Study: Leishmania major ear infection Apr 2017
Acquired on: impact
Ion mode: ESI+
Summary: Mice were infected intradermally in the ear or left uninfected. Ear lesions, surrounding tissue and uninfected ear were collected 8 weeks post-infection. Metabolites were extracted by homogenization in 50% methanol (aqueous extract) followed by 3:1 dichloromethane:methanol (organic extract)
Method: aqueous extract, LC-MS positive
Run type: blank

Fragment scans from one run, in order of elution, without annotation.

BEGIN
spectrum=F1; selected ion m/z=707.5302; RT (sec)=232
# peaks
- 197.014 , 100
- 247.015 , 97
- 233.000 , 97
- 517.395 , 91
- 229.005 , 78
- 213.010 , 78
- 198.995 , 65
- 231.020 , 58
- 217.005 , 42
- 240.987 , 41
- 518.396 , 39
- 214.990 , 34
- 248.013 , 24
- 256.979 , 24
END

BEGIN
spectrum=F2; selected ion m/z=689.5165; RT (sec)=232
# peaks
- 240.985 , 100
- 255.002 , 98
- 258.997 , 84
- 274.991 , 80
- 254.964 , 49
- 273.013 , 47
- 184.078 , 44
- 257.018 , 40
- 242.997 , 38
- 256.980 , 37
- 465.241 , 34
- 241.984 , 29
- 289.007 , 27
- 689.506 , 27
END

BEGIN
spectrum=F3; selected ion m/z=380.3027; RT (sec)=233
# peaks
- 171.018 , 100
- 155.023 , 39
- 137.013 , 15
- 153.008 , 13
- 251.153 , 13
- 363.274 , 13
- 305.192 , 8
- 172.016 , 7
- 187.000 , 7
- 162.006 , 7
- 157.003 , 7
- 77.048 , 6
- 125.017 , 6
- 173.016 , 6
END

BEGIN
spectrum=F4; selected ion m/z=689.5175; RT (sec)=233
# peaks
- 240.986 , 100
- 258.997 , 78
- 255.002 , 72
- 274.990 , 42
- 353.111 , 38
- 242.999 , 33
- 257.013 , 32
- 687.476 , 27
- 254.966 , 27
- 256.993 , 25
- 184.078 , 21
- 241.986 , 20
- 270.996 , 20
- 355.122 , 19
END

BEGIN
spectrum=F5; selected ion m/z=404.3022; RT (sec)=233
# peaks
- 171.018 , 100
- 155.023 , 42
- 305.192 , 24
- 382.251 , 19
- 251.152 , 16
- 153.005 , 14
- 137.013 , 12
- 93.043 , 12
- 305.695 , 12
- 314.194 , 12
- 382.750 , 12
- 172.019 , 11
- 186.999 , 11
- 77.049 , 11
END

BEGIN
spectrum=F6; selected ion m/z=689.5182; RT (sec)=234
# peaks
- 255.003 , 100
- 240.987 , 87
- 274.991 , 66
- 256.980 , 64
- 257.019 , 64
- 258.995 , 60
- 243.000 , 56
- 254.964 , 52
- 687.485 , 51
- 273.011 , 50
- 184.078 , 39
- 289.005 , 39
- 77.049 , 31
- 241.986 , 31
END

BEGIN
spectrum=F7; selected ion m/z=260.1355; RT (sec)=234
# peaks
- 133.014 , 100
- 124.008 , 87
- 125.015 , 73
- 228.134 , 69
- 116.010 , 57
- 186.999 , 31
- 171.015 , 29
- 172.983 , 27
- 79.029 , 25
- 172.072 , 24
- 115.001 , 20
- 154.974 , 20
- 181.077 , 20
- 134.003 , 19
END

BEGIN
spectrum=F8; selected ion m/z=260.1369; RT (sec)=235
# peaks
- 133.013 , 100
- 125.016 , 94
- 124.008 , 87
- 228.134 , 71
- 116.011 , 52
- 186.998 , 21
- 132.006 , 19
- 115.001 , 18
- 171.012 , 18
- 168.990 , 18
- 77.049 , 17
- 219.130 , 16
- 237.033 , 16
- 154.972 , 14
END

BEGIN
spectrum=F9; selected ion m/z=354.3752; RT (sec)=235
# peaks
- 354.375 , 100
- 169.096 , 5
- 290.149 , 4
- 309.100 , 4
- 102.098 , 4
- 137.128 , 4
- 75.074 , 3
- 125.086 , 3
- 81.077 , 3
- 153.006 , 3
- 228.234 , 3
- 79.018 , 3
- 83.091 , 3
- 105.076 , 3
END

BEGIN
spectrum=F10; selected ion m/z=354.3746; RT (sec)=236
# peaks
- 354.375 , 100
- 312.362 , 6
- 79.028 , 5
- 80.030 , 4
- 131.099 , 4
- 75.072 , 3
- 235.092 , 3
- 79.062 , 3
- 77.050 , 3
- 109.107 , 3
- 256.121 , 3
- 77.010 , 3
- 312.325 , 3
- 95.020 , 3
END

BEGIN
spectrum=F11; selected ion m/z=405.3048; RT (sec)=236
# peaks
- 171.018 , 100
- 155.024 , 49
- 382.248 , 23
- 77.050 , 20
- 314.198 , 18
- 153.007 , 17
- 305.193 , 15
- 157.003 , 15
- 251.153 , 14
- 137.013 , 14
- 382.753 , 13
- 305.695 , 12
- 154.007 , 12
- 133.014 , 11
END

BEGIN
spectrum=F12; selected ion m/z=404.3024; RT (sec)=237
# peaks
- 171.018 , 100
- 382.250 , 37
- 155.022 , 30
- 305.191 , 27
- 382.750 , 26
- 314.197 , 20
- 153.009 , 19
- 383.250 , 18
- 305.694 , 16
- 157.004 , 14
- 137.014 , 12
- 172.018 , 12
- 125.016 , 12
- 230.972 , 10
END
